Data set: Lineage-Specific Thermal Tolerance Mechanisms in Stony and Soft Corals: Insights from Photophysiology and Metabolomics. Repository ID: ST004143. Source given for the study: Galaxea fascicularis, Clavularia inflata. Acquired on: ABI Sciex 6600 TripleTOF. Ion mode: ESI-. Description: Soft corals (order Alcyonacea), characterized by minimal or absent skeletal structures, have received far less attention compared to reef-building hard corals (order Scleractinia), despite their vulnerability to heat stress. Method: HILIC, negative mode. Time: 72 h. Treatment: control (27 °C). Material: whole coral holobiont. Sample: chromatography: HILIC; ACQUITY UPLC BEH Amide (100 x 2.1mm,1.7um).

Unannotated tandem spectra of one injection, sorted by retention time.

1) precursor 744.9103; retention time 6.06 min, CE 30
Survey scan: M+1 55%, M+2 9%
+++ [50-100%]: m/z 580.8991, 662.9149
++ [15-50%]: m/z 437.0182, 474.9292, 498.8978, 540.9143, 556.9423, 580.9330, 638.9484
+ [0-15%]: m/z 458.9080

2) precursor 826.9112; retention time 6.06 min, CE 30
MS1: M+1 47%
+++ [50-100%]: m/z 638.9548, 662.9028
++ [15-50%]: m/z 141.0161, 580.8926, 580.9117, 622.9128, 720.9450, 720.9661, 744.8892, 744.9271

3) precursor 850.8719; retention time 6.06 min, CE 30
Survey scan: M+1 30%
+++ [50-100%]: m/z 768.8828
++ [15-50%]: m/z 141.0168, 604.8588, 604.8854, 646.8816, 686.8787, 706.9742, 744.9146, 768.8594
+ [0-15%]: m/z 686.8356

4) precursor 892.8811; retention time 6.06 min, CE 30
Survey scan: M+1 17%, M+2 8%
+++ [50-100%]: m/z 646.8807, 728.8762, 810.8835
++ [15-50%]: m/z 141.0162
+ [0-15%]: m/z 59.0156, 564.8420, 810.9561

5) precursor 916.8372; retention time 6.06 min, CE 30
+++ [50-100%]: m/z 141.0189, 834.8307, 834.8826
++ [15-50%]: m/z 752.8530, 834.8554
+ [0-15%]: m/z 670.8212

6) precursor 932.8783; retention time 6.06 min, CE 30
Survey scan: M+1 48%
+++ [50-100%]: m/z 768.8915, 850.8860
++ [15-50%]: m/z 141.0168, 826.8965, 826.9288
+ [0-15%]: m/z 686.8773, 788.9407, 850.9128

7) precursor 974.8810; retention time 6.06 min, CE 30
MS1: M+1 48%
+++ [50-100%]: m/z 810.8996, 892.8606, 892.8876
++ [15-50%]: m/z 810.8481
+ [0-15%]: m/z 141.0119, 141.0253, 728.8604, 728.8926, 810.8757, 974.8865

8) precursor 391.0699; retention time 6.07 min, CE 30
+++ [50-100%]: m/z 141.0167, 246.9798
++ [15-50%]: m/z 59.0136
+ [0-15%]: m/z 127.0515, 143.0182, 145.0623, 164.9776, 204.9665, 249.0414, 328.9761

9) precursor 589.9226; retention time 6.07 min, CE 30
+++ [50-100%]: m/z 141.0197, 507.8219, 507.8415
++ [15-50%]: m/z 328.9771, 343.9891, 344.0191, 506.8393
+ [0-15%]: m/z 59.0183, 246.9774, 425.9986

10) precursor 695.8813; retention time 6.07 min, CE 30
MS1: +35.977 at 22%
+++ [50-100%]: m/z 141.0205
++ [15-50%]: m/z 59.0138, 612.8304, 613.7773

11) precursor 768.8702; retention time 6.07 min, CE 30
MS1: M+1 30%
+++ [50-100%]: m/z 662.9062, 686.8876
++ [15-50%]: m/z 141.0138, 580.8914, 580.9083, 604.8463, 625.0055, 706.8398
+ [0-15%]: m/z 624.9739, 686.8493

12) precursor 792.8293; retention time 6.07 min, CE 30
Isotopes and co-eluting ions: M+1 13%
+++ [50-100%]: m/z 628.8293, 710.8329
++ [15-50%]: m/z 141.0217, 686.8699, 792.8298
+ [0-15%]: m/z 648.9390, 774.8226

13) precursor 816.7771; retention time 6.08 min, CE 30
+++ [50-100%]: m/z 734.8227
++ [15-50%]: m/z 734.7981, 816.7789
+ [0-15%]: m/z 141.0261, 652.7607

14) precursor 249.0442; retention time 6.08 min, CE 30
+++ [50-100%]: m/z 59.0142
++ [15-50%]: m/z 167.0429
+ [0-15%]: m/z 150.0197

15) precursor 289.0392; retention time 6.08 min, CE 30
+++ [50-100%]: m/z 167.0431
++ [15-50%]: m/z 100.9726, 166.9423, 188.9485
+ [0-15%]: m/z 59.0126, 206.9348

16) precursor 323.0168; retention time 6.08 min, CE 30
+++ [50-100%]: m/z 159.0149
++ [15-50%]: m/z 59.0152, 158.9633
+ [0-15%]: m/z 99.0029, 114.9692, 115.0228, 141.0170, 240.9642

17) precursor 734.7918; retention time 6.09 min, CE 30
+++ [50-100%]: m/z 652.7905
++ [15-50%]: m/z 716.8064, 734.7817
+ [0-15%]: m/z 145.0582, 612.8027, 652.7684

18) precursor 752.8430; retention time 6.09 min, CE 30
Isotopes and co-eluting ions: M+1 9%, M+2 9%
+++ [50-100%]: m/z 588.8279, 670.8200
++ [15-50%]: m/z 506.8109, 506.8299, 690.7758
+ [0-15%]: m/z 752.8350

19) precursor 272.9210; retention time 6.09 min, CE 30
+++ [50-100%]: m/z 188.9403
+ [0-15%]: m/z 82.9729, 82.9793, 127.0538, 149.0357, 150.0223, 167.0436

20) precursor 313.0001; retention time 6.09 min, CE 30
+++ [50-100%]: m/z 167.0423, 188.9390
++ [15-50%]: m/z 162.9593, 207.0345, 273.0068
+ [0-15%]: m/z 145.0624, 150.0113, 166.9432, 228.9213, 255.9898

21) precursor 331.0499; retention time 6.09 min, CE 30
+++ [50-100%]: m/z 59.0143, 167.0440, 204.9689
++ [15-50%]: m/z 141.0178
+ [0-15%]: m/z 99.0056, 99.0148, 143.0238, 162.9566, 186.9606, 248.9861

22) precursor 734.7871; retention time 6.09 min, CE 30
+++ [50-100%]: m/z 652.7911
++ [15-50%]: m/z 672.9091, 734.7919
+ [0-15%]: m/z 444.9619, 532.9692

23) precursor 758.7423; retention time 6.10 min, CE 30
+++ [50-100%]: m/z 718.7324, 758.7443
++ [15-50%]: m/z 718.8028, 718.8216

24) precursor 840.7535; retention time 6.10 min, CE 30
+++ [50-100%]: m/z 840.7620
++ [15-50%]: m/z 632.7916, 758.7568

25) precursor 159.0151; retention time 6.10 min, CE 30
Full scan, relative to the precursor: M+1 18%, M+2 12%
+++ [50-100%]: m/z 59.0158

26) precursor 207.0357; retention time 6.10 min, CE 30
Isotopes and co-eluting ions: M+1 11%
+++ [50-100%]: m/z 167.0373
++ [15-50%]: m/z 59.0182, 82.9737, 122.9602, 127.0517, 150.0166
+ [0-15%]: m/z 56.9959, 72.9929, 122.9555, 122.9711

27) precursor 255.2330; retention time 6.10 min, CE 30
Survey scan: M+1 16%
+++ [50-100%]: m/z 255.2363

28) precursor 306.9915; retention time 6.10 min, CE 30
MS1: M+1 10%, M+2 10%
+++ [50-100%]: m/z 59.0145, 141.0167
+ [0-15%]: m/z 99.0076, 142.9580, 142.9821

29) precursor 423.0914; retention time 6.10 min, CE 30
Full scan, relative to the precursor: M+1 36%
+++ [50-100%]: m/z 245.0516
++ [15-50%]: m/z 263.0617

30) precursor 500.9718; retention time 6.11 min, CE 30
+++ [50-100%]: m/z 294.9053, 376.9077, 418.9684
++ [15-50%]: m/z 313.0024, 354.9486, 378.8740, 394.8614, 400.8629, 400.8914, 418.8705

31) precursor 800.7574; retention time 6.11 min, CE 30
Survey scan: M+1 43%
+++ [50-100%]: m/z 718.7521, 718.7900
+ [0-15%]: m/z 59.0183, 141.0194

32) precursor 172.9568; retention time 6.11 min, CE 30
+++ [50-100%]: m/z 136.9389
+ [0-15%]: m/z 76.9692, 154.9540

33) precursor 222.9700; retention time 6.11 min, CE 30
+++ [50-100%]: m/z 59.0141

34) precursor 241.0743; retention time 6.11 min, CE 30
+++ [50-100%]: m/z 59.0152
++ [15-50%]: m/z 99.9483, 114.9700, 158.9602
+ [0-15%]: m/z 115.0276

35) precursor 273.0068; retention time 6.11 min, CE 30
+++ [50-100%]: m/z 188.9391
++ [15-50%]: m/z 167.0443
+ [0-15%]: m/z 82.9793, 128.0372, 149.0392, 150.0186, 166.9500, 255.9729

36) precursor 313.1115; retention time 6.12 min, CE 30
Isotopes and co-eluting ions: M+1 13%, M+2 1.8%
+++ [50-100%]: m/z 145.0612, 167.0447, 188.9383
++ [15-50%]: m/z 127.0512, 128.0378, 162.9635, 207.0346, 228.9219, 272.9064
+ [0-15%]: m/z 109.0444

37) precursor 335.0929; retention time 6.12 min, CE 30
+++ [50-100%]: m/z 188.9394
++ [15-50%]: m/z 228.9320, 294.9027
+ [0-15%]: m/z 162.9616, 167.0435, 255.9846, 273.0089

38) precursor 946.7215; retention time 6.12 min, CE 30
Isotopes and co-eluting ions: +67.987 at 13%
+++ [50-100%]: m/z 946.6782

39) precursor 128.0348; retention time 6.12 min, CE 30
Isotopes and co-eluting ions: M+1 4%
+++ [50-100%]: m/z 45.9977

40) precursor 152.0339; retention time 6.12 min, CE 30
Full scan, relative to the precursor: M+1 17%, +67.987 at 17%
+++ [50-100%]: m/z 41.0149

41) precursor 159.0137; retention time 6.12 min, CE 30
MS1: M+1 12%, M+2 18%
+++ [50-100%]: m/z 59.0136

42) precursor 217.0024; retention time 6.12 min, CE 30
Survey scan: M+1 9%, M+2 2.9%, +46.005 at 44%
+++ [50-100%]: m/z 59.0136
+ [0-15%]: m/z 137.0303, 156.9783

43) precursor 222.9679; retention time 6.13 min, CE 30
+++ [50-100%]: m/z 59.0144
+ [0-15%]: m/z 100.9734, 182.9242

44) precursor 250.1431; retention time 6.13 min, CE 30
+++ [50-100%]: m/z 250.1409
+ [0-15%]: m/z 60.0159, 179.0596, 235.1250

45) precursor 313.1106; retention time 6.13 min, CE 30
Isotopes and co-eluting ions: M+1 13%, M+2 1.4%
+++ [50-100%]: m/z 145.0616, 167.0430, 188.9398
++ [15-50%]: m/z 127.0510, 128.0371, 207.0347, 228.9196
+ [0-15%]: m/z 150.0139, 162.9519, 162.9613

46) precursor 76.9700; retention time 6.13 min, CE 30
+++ [50-100%]: m/z 59.9682, 76.9729

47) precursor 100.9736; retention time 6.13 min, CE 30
+++ [50-100%]: m/z 60.9934
++ [15-50%]: m/z 56.9968
+ [0-15%]: m/z 59.9849

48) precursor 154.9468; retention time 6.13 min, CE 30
+++ [50-100%]: m/z 59.0135
+ [0-15%]: m/z 76.9716, 136.9373, 136.9425

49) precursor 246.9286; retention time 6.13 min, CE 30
+++ [50-100%]: m/z 59.0146
++ [15-50%]: m/z 166.9370, 206.9389
+ [0-15%]: m/z 100.9719

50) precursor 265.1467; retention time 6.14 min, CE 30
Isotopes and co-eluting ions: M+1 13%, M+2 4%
+++ [50-100%]: m/z 96.9606, 182.9224, 265.1434
++ [15-50%]: m/z 100.9723
+ [0-15%]: m/z 138.9350

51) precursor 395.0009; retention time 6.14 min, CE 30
+++ [50-100%]: m/z 188.9392, 272.9051, 273.0034, 288.8831, 312.9017
++ [15-50%]: m/z 207.0378, 270.9354, 270.9485, 288.8967, 312.9888

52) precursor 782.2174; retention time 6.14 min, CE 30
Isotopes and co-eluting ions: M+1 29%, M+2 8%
+++ [50-100%]: m/z 782.2110
++ [15-50%]: m/z 722.2325
+ [0-15%]: m/z 61.9884, 719.1848, 719.2168

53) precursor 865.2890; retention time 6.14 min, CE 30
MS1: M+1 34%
+++ [50-100%]: m/z 719.2208
+ [0-15%]: m/z 145.0639, 865.2931

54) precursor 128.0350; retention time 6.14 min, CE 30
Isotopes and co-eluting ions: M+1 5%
+++ [50-100%]: m/z 45.9968

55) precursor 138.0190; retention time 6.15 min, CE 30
+++ [50-100%]: m/z 138.0212
+ [0-15%]: m/z 108.0234

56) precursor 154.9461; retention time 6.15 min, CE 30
+++ [50-100%]: m/z 59.0138
+ [0-15%]: m/z 76.9716, 136.9358

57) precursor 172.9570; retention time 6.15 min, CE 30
+++ [50-100%]: m/z 136.9382
+ [0-15%]: m/z 76.9704, 154.9496

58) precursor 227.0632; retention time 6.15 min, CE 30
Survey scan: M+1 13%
+++ [50-100%]: m/z 59.0143
++ [15-50%]: m/z 84.0468, 127.0523, 145.0619
+ [0-15%]: m/z 56.9962, 99.0079, 128.0312, 137.0164, 166.0343, 183.0029

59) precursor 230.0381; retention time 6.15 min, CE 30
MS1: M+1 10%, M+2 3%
+++ [50-100%]: m/z 61.9881
++ [15-50%]: m/z 168.0435
+ [0-15%]: m/z 42.0006, 74.0244, 122.9629, 127.0508, 145.0583, 145.0693

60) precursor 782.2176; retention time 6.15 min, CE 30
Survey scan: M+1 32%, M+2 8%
+++ [50-100%]: m/z 782.2195
+ [0-15%]: m/z 61.9887, 720.1959, 722.2460

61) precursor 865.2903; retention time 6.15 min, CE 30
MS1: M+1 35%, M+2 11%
+++ [50-100%]: m/z 719.2242
+ [0-15%]: m/z 145.0607

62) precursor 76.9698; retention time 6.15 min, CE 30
+++ [50-100%]: m/z 59.9690

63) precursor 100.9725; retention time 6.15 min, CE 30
+++ [50-100%]: m/z 56.9958, 60.9923
++ [15-50%]: m/z 60.9981

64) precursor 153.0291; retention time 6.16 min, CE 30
+++ [50-100%]: m/z 108.0197

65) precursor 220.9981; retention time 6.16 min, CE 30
+++ [50-100%]: m/z 59.0147

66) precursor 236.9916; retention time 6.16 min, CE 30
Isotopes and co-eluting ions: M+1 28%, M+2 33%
+++ [50-100%]: m/z 116.9304

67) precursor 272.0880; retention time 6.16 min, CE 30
+++ [50-100%]: m/z 145.0668
++ [15-50%]: m/z 127.0539

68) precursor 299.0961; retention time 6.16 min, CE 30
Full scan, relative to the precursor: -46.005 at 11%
+++ [50-100%]: m/z 59.0154, 217.0037
++ [15-50%]: m/z 127.0529, 131.0493, 156.9836, 223.0157
+ [0-15%]: m/z 153.0282

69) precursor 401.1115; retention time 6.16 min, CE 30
+++ [50-100%]: m/z 294.8995
++ [15-50%]: m/z 159.0351, 188.9366, 241.0797, 294.8853, 294.9165
+ [0-15%]: m/z 71.0160, 197.0809, 197.0927

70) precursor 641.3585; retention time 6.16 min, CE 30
+++ [50-100%]: m/z 527.3136
++ [15-50%]: m/z 314.1681, 641.3647
+ [0-15%]: m/z 141.0187

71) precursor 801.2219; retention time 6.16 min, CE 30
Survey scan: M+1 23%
+++ [50-100%]: m/z 719.2106, 741.2005
+ [0-15%]: m/z 141.0129, 141.0245, 741.2310

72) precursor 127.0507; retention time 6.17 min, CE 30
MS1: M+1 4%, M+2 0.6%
+++ [50-100%]: m/z 41.9992

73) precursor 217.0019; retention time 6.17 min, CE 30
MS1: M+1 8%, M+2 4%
+++ [50-100%]: m/z 59.0142
++ [15-50%]: m/z 156.9838
+ [0-15%]: m/z 112.9900, 116.9327

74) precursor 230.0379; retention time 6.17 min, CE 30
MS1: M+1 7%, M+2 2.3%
+++ [50-100%]: m/z 61.9893
+ [0-15%]: m/z 42.0000, 59.0124, 84.0414, 127.0505, 145.0576, 145.0685, 168.0457

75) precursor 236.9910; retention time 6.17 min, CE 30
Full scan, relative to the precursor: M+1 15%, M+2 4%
+++ [50-100%]: m/z 153.0239, 158.9590
++ [15-50%]: m/z 114.9687, 116.9277, 158.9697

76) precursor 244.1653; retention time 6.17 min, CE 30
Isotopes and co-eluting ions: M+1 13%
+++ [50-100%]: m/z 145.0964

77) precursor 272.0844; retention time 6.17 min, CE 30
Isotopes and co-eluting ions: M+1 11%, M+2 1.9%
+++ [50-100%]: m/z 127.0500, 145.0626
++ [15-50%]: m/z 104.0312

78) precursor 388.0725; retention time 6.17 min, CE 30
+++ [50-100%]: m/z 195.0743, 241.0776
++ [15-50%]: m/z 139.0353, 148.0056, 195.0633
+ [0-15%]: m/z 95.0650

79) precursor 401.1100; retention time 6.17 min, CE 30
+++ [50-100%]: m/z 241.0774, 294.9046
++ [15-50%]: m/z 188.9400, 294.9267
+ [0-15%]: m/z 59.0200, 89.0275, 139.0282, 159.0258, 241.0692, 366.1830

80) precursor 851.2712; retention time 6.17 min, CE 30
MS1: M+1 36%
+++ [50-100%]: m/z 719.2180

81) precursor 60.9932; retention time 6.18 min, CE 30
+++ [50-100%]: m/z 60.9941
++ [15-50%]: m/z 61.0192

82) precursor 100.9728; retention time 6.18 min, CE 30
+++ [50-100%]: m/z 60.9925
++ [15-50%]: m/z 56.9825

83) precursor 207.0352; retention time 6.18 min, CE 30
+++ [50-100%]: m/z 100.9714, 149.0317, 150.0192, 166.9506
++ [15-50%]: m/z 82.9681, 82.9815, 122.9591, 178.1034

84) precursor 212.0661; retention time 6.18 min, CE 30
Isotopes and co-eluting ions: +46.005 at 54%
+++ [50-100%]: m/z 111.0252

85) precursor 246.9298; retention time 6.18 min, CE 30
+++ [50-100%]: m/z 59.0139, 100.9743, 206.9306

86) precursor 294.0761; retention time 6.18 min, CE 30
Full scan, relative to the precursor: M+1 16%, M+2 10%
+++ [50-100%]: m/z 236.0233
++ [15-50%]: m/z 136.9968, 277.0476, 294.0788
+ [0-15%]: m/z 97.0268

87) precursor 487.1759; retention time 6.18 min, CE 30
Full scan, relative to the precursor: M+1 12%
+++ [50-100%]: m/z 145.0609
+ [0-15%]: m/z 127.0508

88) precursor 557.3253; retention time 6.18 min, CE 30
+++ [50-100%]: m/z 522.2881
++ [15-50%]: m/z 513.3101
+ [0-15%]: m/z 557.3189

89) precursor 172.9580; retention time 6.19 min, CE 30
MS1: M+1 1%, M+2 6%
+++ [50-100%]: m/z 136.9361
+ [0-15%]: m/z 76.9721, 154.9462, 154.9557

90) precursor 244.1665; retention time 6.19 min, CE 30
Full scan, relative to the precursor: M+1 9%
+++ [50-100%]: m/z 145.0971

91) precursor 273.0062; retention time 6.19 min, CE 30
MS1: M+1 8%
+++ [50-100%]: m/z 167.0475, 188.9377
++ [15-50%]: m/z 116.9326, 150.0135
+ [0-15%]: m/z 188.9543

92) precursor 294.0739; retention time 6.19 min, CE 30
+++ [50-100%]: m/z 294.0787

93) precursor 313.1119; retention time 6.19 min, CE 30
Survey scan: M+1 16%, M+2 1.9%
+++ [50-100%]: m/z 145.0599
++ [15-50%]: m/z 127.0496, 128.0356, 167.0398, 188.9399, 207.0335, 272.9071
+ [0-15%]: m/z 109.0313, 162.9602, 228.9209

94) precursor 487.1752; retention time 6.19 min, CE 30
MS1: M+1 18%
+++ [50-100%]: m/z 145.0613
+ [0-15%]: m/z 59.0140, 127.0526, 161.0473

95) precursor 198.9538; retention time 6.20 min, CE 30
+++ [50-100%]: m/z 59.0123, 116.9344, 116.9497
++ [15-50%]: m/z 72.9622

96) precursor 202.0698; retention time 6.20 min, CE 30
+++ [50-100%]: m/z 59.0144
++ [15-50%]: m/z 60.0190, 74.0258

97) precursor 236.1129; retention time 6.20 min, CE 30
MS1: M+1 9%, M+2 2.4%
+++ [50-100%]: m/z 61.9886

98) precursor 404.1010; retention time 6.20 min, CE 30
+++ [50-100%]: m/z 61.9891

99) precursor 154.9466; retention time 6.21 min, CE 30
+++ [50-100%]: m/z 59.0144
+ [0-15%]: m/z 76.9694, 136.9365

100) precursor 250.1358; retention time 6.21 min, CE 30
+++ [50-100%]: m/z 74.0244, 127.0484

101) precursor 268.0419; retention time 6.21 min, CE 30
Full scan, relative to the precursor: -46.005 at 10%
+++ [50-100%]: m/z 155.0661
++ [15-50%]: m/z 169.0167

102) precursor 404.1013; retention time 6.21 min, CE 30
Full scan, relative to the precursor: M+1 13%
+++ [50-100%]: m/z 61.9896

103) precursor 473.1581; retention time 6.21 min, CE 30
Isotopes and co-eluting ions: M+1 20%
+++ [50-100%]: m/z 131.0457
++ [15-50%]: m/z 89.0216, 221.0654
+ [0-15%]: m/z 114.0201, 161.0376

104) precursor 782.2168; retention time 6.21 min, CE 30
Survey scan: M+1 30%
+++ [50-100%]: m/z 61.9873

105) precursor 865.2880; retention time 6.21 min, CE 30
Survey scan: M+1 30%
+++ [50-100%]: m/z 719.2266
+ [0-15%]: m/z 145.0584, 719.1948, 865.2951

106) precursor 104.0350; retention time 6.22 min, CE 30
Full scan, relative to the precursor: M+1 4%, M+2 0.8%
+++ [50-100%]: m/z 74.0262

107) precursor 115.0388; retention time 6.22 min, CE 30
+++ [50-100%]: m/z 41.0033

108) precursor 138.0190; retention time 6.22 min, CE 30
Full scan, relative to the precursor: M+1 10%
+++ [50-100%]: m/z 108.0233, 138.0228
++ [15-50%]: m/z 42.0036, 92.0255

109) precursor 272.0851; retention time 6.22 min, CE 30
+++ [50-100%]: m/z 145.0580
++ [15-50%]: m/z 74.0238, 104.0387, 127.0490
+ [0-15%]: m/z 109.0417

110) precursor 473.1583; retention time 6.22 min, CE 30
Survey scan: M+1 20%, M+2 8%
+++ [50-100%]: m/z 131.0466
+ [0-15%]: m/z 101.0277, 161.0465, 221.0671

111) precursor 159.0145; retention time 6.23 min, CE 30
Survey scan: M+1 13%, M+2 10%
+++ [50-100%]: m/z 59.0156

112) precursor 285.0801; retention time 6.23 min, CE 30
+++ [50-100%]: m/z 113.0355, 131.0499
++ [15-50%]: m/z 59.0144

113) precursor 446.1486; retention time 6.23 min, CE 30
+++ [50-100%]: m/z 104.0332
++ [15-50%]: m/z 161.0448, 179.0588, 195.0346, 372.2106
+ [0-15%]: m/z 61.9882

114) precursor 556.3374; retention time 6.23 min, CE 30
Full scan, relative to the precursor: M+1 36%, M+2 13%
+++ [50-100%]: m/z 556.3494

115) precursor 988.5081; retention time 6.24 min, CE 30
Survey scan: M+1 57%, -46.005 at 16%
+++ [50-100%]: m/z 988.5058

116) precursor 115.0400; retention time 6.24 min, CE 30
+++ [50-100%]: m/z 114.9315

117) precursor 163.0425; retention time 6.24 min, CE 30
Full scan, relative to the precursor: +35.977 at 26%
+++ [50-100%]: m/z 59.0135

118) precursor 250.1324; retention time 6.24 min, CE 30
+++ [50-100%]: m/z 127.0498, 145.0613, 235.1252
++ [15-50%]: m/z 104.0327, 168.0485, 234.1160, 235.1134
